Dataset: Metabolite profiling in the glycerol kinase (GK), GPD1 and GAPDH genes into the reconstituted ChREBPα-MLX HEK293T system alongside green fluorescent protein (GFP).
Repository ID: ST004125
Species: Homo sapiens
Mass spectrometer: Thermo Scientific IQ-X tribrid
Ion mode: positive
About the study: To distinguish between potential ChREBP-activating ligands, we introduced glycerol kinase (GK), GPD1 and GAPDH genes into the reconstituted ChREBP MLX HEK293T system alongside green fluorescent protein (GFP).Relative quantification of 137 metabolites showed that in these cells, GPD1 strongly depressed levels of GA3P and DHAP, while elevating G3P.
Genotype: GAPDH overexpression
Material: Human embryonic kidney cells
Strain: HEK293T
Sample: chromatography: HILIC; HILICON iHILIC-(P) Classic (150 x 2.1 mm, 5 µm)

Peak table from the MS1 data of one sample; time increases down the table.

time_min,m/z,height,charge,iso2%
1.76,255.159,6.4e5,-,-
1.76,297.170,6.0e5,-,-
1.76,111.080,5.9e5,-,-
1.76,313.165,4.7e5,-,-
1.76,113.060,4.0e5,-,-
1.76,243.159,4.0e5,-,-
1.76,125.096,3.7e5,-,-
1.76,227.092,3.7e5,-,-
1.76,123.117,3.5e5,-,-
1.76,169.122,3.4e5,-,-
1.76,151.112,3.4e5,-,-
1.76,237.112,3.2e5,-,-
1.76,329.197,3.0e5,-,-
1.76,346.187,2.7e5,-,-
1.76,770.510,2.6e5,-,-
1.76,235.169,2.6e5,-,-
1.76,327.217,2.4e5,-,-
1.76,107.086,2.4e5,-,-
1.76,798.541,2.3e5,-,-
1.76,135.080,2.3e5,-,-
1.76,260.186,2.2e5,-,-
1.76,219.138,2.1e5,-,-
1.76,343.212,1.8e5,-,-
1.76,111.044,1.7e5,-,-
1.76,390.249,1.7e5,-,-
1.76,149.096,1.6e5,-,-
1.76,404.229,1.6e5,-,-
1.76,93.070,1.6e5,-,-
1.76,355.175,1.6e5,-,-
1.76,165.127,1.5e5,-,-
1.76,390.213,1.5e5,-,-
1.76,187.112,1.4e5,-,-
1.76,796.526,1.4e5,-,-
1.76,343.175,1.3e5,-,-
1.76,264.144,1.3e5,-,-
1.76,143.107,1.3e5,-,-
1.76,418.244,1.2e5,-,-
1.76,341.159,1.1e5,-,-
1.76,376.197,1.1e5,-,-
1.76,371.207,1.1e5,-,-
1.76,399.238,1.0e5,-,-
1.76,137.133,9.4e4,-,-
1.76,249.112,9.0e4,-,-
1.79,157.086,6.6e5,-,-
1.79,237.149,6.0e5,1,-
1.79,167.107,6.0e5,-,-
1.79,301.165,5.9e5,-,-
1.79,243.123,5.9e5,-,-
1.79,209.154,4.5e5,-,-
1.79,109.101,4.5e5,-,-
1.79,205.122,4.4e5,-,-
1.79,279.094,3.7e5,-,-
1.79,281.138,3.6e5,-,-
1.79,215.092,3.5e5,-,-
1.79,750.564,3.5e5,-,-
1.79,177.128,3.2e5,-,-
1.79,99.044,3.1e5,-,-
1.79,273.170,3.0e5,-,-
1.79,376.234,2.6e5,-,-
1.79,232.155,2.4e5,-,-
1.79,125.060,2.2e5,-,-
1.79,135.117,2.1e5,-,-
1.79,191.107,2.0e5,-,-
1.79,298.186,1.9e5,-,-
1.79,262.129,1.7e5,-,-
1.79,133.101,1.5e5,-,-
1.79,233.154,1.5e5,-,-
1.79,334.223,1.5e5,-,-
1.79,153.127,1.5e5,-,-
1.79,191.143,1.4e5,-,-
1.79,359.207,1.4e5,-,-
1.79,153.055,1.2e5,-,-
1.79,161.096,1.2e5,-,-
1.79,127.112,1.1e5,-,-
1.81,95.086,6.6e5,-,-
1.81,278.160,6.5e5,-,-
1.81,139.112,6.2e5,-,-
1.81,215.128,6.0e5,-,-
1.81,109.065,5.9e5,-,-
1.81,227.164,5.4e5,-,-
1.81,213.149,4.9e5,-,-
1.81,237.134,4.9e5,-,-
1.81,199.097,4.6e5,-,-
1.81,273.091,4.2e5,-,-
1.81,273.134,4.0e5,-,-
1.81,287.186,2.8e5,-,-
1.81,650.440,2.7e5,-,-
1.81,190.053,2.7e5,-,-
1.81,311.090,2.6e5,-,-
1.81,151.075,2.6e5,-,-
1.81,261.134,2.5e5,-,-
1.81,246.134,2.5e5,-,-
1.81,212.058,2.1e5,-,-
1.81,231.159,2.0e5,-,-
1.81,514.288,1.9e5,-,-
1.81,446.260,1.7e5,-,-
1.81,228.123,1.7e5,-,-
1.81,199.133,1.7e5,-,-
1.81,87.044,1.7e5,-,-
1.81,119.086,1.6e5,-,-
1.81,406.244,1.6e5,-,-
1.81,113.096,1.5e5,-,-
1.81,259.118,1.2e5,-,-
1.81,81.070,9.6e4,-,-
1.84,121.101,6.6e5,-,-
1.84,180.102,6.1e5,-,-
1.84,287.149,6.0e5,-,-
1.84,259.154,5.4e5,-,-
1.84,201.112,5.4e5,-,-
1.84,466.330,4.5e5,-,-
1.84,101.060,3.9e5,-,-
1.84,127.075,3.1e5,-,-
1.84,331.176,3.0e5,-,-
1.84,173.117,2.9e5,-,-
1.84,362.218,2.4e5,-,-
1.84,275.149,2.3e5,-,-
1.84,187.097,2.2e5,-,-
1.84,198.149,1.9e5,-,-
1.84,289.201,1.7e5,-,-
1.84,317.196,1.7e5,-,-
1.84,99.080,1.6e5,-,-
1.84,253.165,1.4e5,-,-
1.84,264.181,1.3e5,-,-
1.84,186.059,1.2e5,-,-
1.84,218.103,1.1e5,-,-
1.84,303.181,1.0e5,-,-
1.84,224.128,9.8e4,-,-
1.86,464.314,5.8e5,-,-
1.86,162.058,4.6e5,-,-
1.86,167.070,3.6e5,-,-
1.86,185.117,3.4e5,-,-
1.86,526.294,3.2e5,-,-
1.86,254.160,2.9e5,-,-
1.86,202.108,2.4e5,-,-
1.86,127.056,2.0e5,-,-
1.86,285.133,1.8e5,-,-
1.86,97.101,1.7e5,-,-
1.86,345.191,1.6e5,-,-
1.86,385.245,1.6e5,-,-
1.86,117.055,1.5e5,-,-
1.86,325.105,1.3e5,-,-
1.86,237.124,1.1e5,-,-
1.86,271.118,1.1e5,-,-
1.86,295.166,1.1e5,-,-
1.86,297.110,1.1e5,-,-
1.86,274.176,1.0e5,-,-
1.86,129.055,1.0e5,-,-
1.86,303.217,9.3e4,-,-
1.86,173.081,8.7e4,-,-
1.86,214.144,8.6e4,-,-
1.86,305.196,7.1e4,-,-
1.86,141.055,7.0e4,-,-
1.89,675.544,6.5e5,1,-
1.89,268.176,5.7e5,-,-
1.89,207.138,4.8e5,-,-
1.89,261.170,4.0e5,-,-
1.89,402.234,3.8e5,-,-
1.89,117.091,3.8e5,-,-
1.89,302.171,3.4e5,-,-
1.89,259.170,2.7e5,-,-
1.89,334.187,2.6e5,-,-
1.89,158.081,2.2e5,-,-
1.89,278.197,2.0e5,-,-
1.89,314.208,1.9e5,-,-
1.89,232.118,1.7e5,-,-
1.91,432.281,5.2e5,-,-
1.91,223.154,4.3e5,-,-
1.91,163.112,3.4e5,-,-
1.91,188.128,3.3e5,-,-
1.91,476.307,2.9e5,-,-
1.91,156.138,2.9e5,-,-
1.91,131.070,1.8e5,-,-
1.91,171.065,1.7e5,-,-
1.91,360.192,1.4e5,-,-
1.91,213.124,1.4e5,-,-
1.91,200.128,1.1e5,-,-
1.91,206.085,8.1e4,-,-
1.91,210.113,6.5e4,-,-
1.94,203.139,6.0e5,1,-
1.94,202.086,5.0e5,-,-
1.94,279.144,1.9e5,-,-
1.94,294.155,1.8e5,-,-
1.94,244.118,1.5e5,-,-
1.94,328.187,1.3e5,-,-
1.94,296.117,1.2e5,-,-
1.94,341.181,1.2e5,-,-
1.94,158.118,1.1e5,-,-
1.94,359.229,5.9e4,-,-
1.96,263.139,5.4e5,-,-
1.96,215.128,3.9e5,-,-
1.96,176.092,3.4e5,-,-
1.96,144.066,2.8e5,-,-
1.96,368.230,2.0e5,-,-
1.96,198.113,1.9e5,-,-
1.96,174.059,1.7e5,-,-
1.96,313.105,1.6e5,-,-
1.96,277.101,1.5e5,-,-
1.96,150.058,1.4e5,-,-
1.96,233.096,1.3e5,-,-
1.96,296.129,1.2e5,-,-
1.96,371.229,1.2e5,-,-
1.96,247.154,9.9e4,-,-
1.96,208.064,9.4e4,-,-
1.96,239.106,9.3e4,-,-
1.96,104.053,8.1e4,-,-
1.96,240.098,7.7e4,-,-
1.96,72.081,4.6e4,-,-
1.98,550.388,5.1e5,1,-
1.98,452.278,4.9e5,-,-
1.98,506.361,4.3e5,1,-
1.98,209.139,3.9e5,-,-
1.98,436.356,3.2e5,-,-
1.98,184.133,2.4e5,-,-
1.98,179.128,2.3e5,-,-
1.98,230.248,1.9e5,-,-
1.98,306.155,1.9e5,-,-
1.98,320.171,1.8e5,-,-
1.98,328.161,1.5e5,-,-
1.98,189.123,1.5e5,-,-
1.98,202.144,1.4e5,-,-
1.98,326.198,1.3e5,-,-
1.98,332.182,1.3e5,-,-
1.98,494.361,9.1e4,-,-
1.98,152.107,8.6e4,-,-
1.98,216.069,8.4e4,-,-
1.98,306.077,4.8e4,-,-
2.01,201.112,5.7e5,-,-
2.01,400.343,5.0e5,-,-
2.01,210.076,4.0e5,-,-
2.01,179.070,3.2e5,-,-
2.01,166.086,3.1e5,-,-
2.01,568.341,2.5e5,-,-
2.01,440.314,2.3e5,-,-
2.01,570.356,1.9e5,-,-
2.01,376.154,1.9e5,-,-
2.01,340.197,1.9e5,-,-
2.01,299.306,1.5e5,-,-
2.01,306.137,1.3e5,-,-
2.01,153.074,1.2e5,-,-
2.01,288.127,1.2e5,-,-
2.01,306.192,1.2e5,-,-
2.01,189.112,9.7e4,-,-
2.01,144.102,8.4e4,-,-
2.01,220.064,7.4e4,-,-
2.01,403.219,7.0e4,-,-
2.03,546.355,3.6e5,-,-
2.03,261.131,3.5e5,-,-
2.03,196.064,2.9e5,-,-
2.03,398.327,1.5e5,-,-
2.03,536.372,1.4e5,-,-
2.03,562.327,1.3e5,-,-
2.03,163.097,9.5e4,-,-
2.03,275.106,7.8e4,-,-
2.03,358.197,5.4e4,-,-
2.06,560.312,6.2e5,1,-
2.06,510.356,4.3e5,-,-
2.06,209.102,4.2e5,-,-
2.06,330.203,2.9e5,1,-
2.06,408.324,2.2e5,-,-
2.06,239.139,2.0e5,-,-
2.06,319.137,1.4e5,-,-
2.06,335.111,1.4e5,-,-
2.06,138.055,1.3e5,-,-
2.06,205.143,6.7e4,-,-
2.08,296.171,5.1e5,-,-
2.08,508.340,4.2e5,1,-
2.08,165.113,1.6e5,-,-
2.08,223.108,1.4e5,-,-
2.08,192.160,1.1e5,-,-
2.08,351.192,6.8e4,-,-
2.08,187.133,6.0e4,-,-
2.08,317.207,5.8e4,-,-
2.08,175.097,4.3e4,-,-
2.11,282.279,4.9e5,1,-
2.11,114.091,4.7e5,-,-
2.11,174.113,3.6e5,-,-
2.11,124.076,3.6e5,-,-
2.11,240.181,2.7e5,-,-
2.11,204.123,1.3e5,-,-
2.11,250.129,1.3e5,-,-
2.11,131.016,1.2e5,-,-
2.11,102.037,1.0e5,-,-
2.11,256.155,6.7e4,-,-
2.11,238.108,5.5e4,-,-
2.11,267.108,4.9e4,-,-
2.11,128.107,4.7e4,-,-
2.11,84.044,4.6e4,-,-
2.11,98.060,4.0e4,-,-
2.13,150.055,4.0e5,-,-
2.13,298.274,2.8e5,-,-
2.13,184.097,2.5e5,-,-
2.13,182.081,2.3e5,-,-
2.13,516.306,1.9e5,-,-
2.13,229.118,1.7e5,-,-
2.13,504.343,1.6e5,-,-
2.13,162.076,1.6e5,-,-
2.13,206.048,1.3e5,-,-
2.13,233.139,1.2e5,-,-
2.13,493.377,1.2e5,-,-
2.13,360.145,1.1e5,-,-
2.13,205.064,9.3e4,-,-
2.13,250.165,8.8e4,-,-
2.13,345.213,4.8e4,-,-
2.16,343.296,4.5e5,-,-
2.16,277.119,4.0e5,-,-
2.16,312.202,3.7e5,-,-
2.16,233.150,3.6e5,-,-
2.16,172.097,3.0e5,-,-
2.16,491.361,2.7e5,-,-
2.16,162.058,2.2e5,-,-
2.16,285.091,2.0e5,-,-
2.16,284.134,1.2e5,-,-
2.16,252.090,1.2e5,-,-
2.16,247.111,1.1e5,-,-
2.16,216.123,1.1e5,-,-
2.16,110.060,7.2e4,-,-
2.16,265.112,6.8e4,-,-
2.16,171.077,5.1e4,-,-
2.18,190.108,6.5e5,1,-
2.18,176.092,4.3e5,-,-
2.18,235.118,3.7e5,-,-
2.18,291.084,3.7e5,-,-
2.18,207.124,3.3e5,-,-
2.18,275.110,3.2e5,-,-
2.18,188.128,2.3e5,-,-
2.18,208.097,1.5e5,-,-
2.18,272.259,1.2e5,-,-
2.18,344.164,7.5e4,-,-
2.18,173.128,7.0e4,-,-
2.18,168.102,5.9e4,-,-
2.18,147.065,4.3e4,-,-
2.18,117.074,4.2e4,-,-
2.21,215.139,6.9e5,1,-
2.21,189.124,5.4e5,-,-
2.21,233.113,5.1e5,-,-
2.21,316.187,4.9e5,-,-
2.21,139.050,4.6e5,-,-
2.21,146.027,3.9e5,-,-
2.21,286.176,3.4e5,-,-
2.21,219.134,3.4e5,-,-
2.21,90.063,2.7e5,-,-
2.21,357.214,2.3e5,-,-
2.21,103.039,2.0e5,-,-
2.21,226.180,1.8e5,-,-
2.21,234.134,1.6e5,-,-
2.21,159.082,1.5e5,-,-
2.21,312.192,1.4e5,-,-
2.21,316.285,1.3e5,-,-
2.21,294.145,1.1e5,-,-
2.21,213.124,1.0e5,-,-
2.21,344.182,9.7e4,-,-
2.21,143.082,9.3e4,-,-
2.21,427.219,8.6e4,-,-
2.21,227.176,7.6e4,-,-
2.21,218.139,6.5e4,-,-
2.21,214.108,5.9e4,-,-
2.21,70.065,5.8e4,-,-
2.21,195.977,5.8e4,-,-
2.21,268.155,5.1e4,-,-
2.24,163.097,6.4e5,-,-
2.24,191.092,5.7e5,-,-
2.24,170.081,4.1e5,-,-
2.24,203.103,3.9e5,-,-
2.24,242.114,3.4e5,-,-
2.24,300.156,1.9e5,-,-
2.24,470.214,1.8e5,-,-
2.24,185.092,1.8e5,-,-
2.24,260.161,1.7e5,-,-
2.24,241.059,1.6e5,-,-
2.24,154.086,1.5e5,-,-
2.24,161.092,1.5e5,-,-
2.24,114.055,1.4e5,-,-
2.24,343.198,1.3e5,-,-
2.24,461.361,1.2e5,-,-
2.24,225.085,1.1e5,-,-
2.26,247.167,4.1e5,1,-
2.26,288.217,2.3e5,-,-
2.26,360.275,9.3e4,-,-
2.26,156.102,9.2e4,-,-
2.26,286.140,5.5e4,-,-
2.29,226.083,2.5e5,-,-
2.29,359.328,4.6e4,-,-
2.31,125.071,4.4e5,1,-
2.31,102.128,4.2e5,1,-
2.31,99.055,3.1e5,-,-
2.31,88.112,2.0e5,-,-
2.31,194.085,2.0e5,-,-
2.31,278.081,1.4e5,1,-
2.31,214.091,1.3e5,-,-
2.31,250.988,1.2e5,-,-
2.31,234.077,1.1e5,-,-
2.31,436.230,8.9e4,-,-
2.31,182.190,8.8e4,-,-
2.31,156.077,7.9e4,-,-
2.31,250.082,7.8e4,-,-
2.31,132.077,7.6e4,-,-
2.31,292.061,7.5e4,-,-
2.31,298.347,6.2e4,-,-
2.31,230.104,5.7e4,-,-
2.31,200.184,5.7e4,-,-
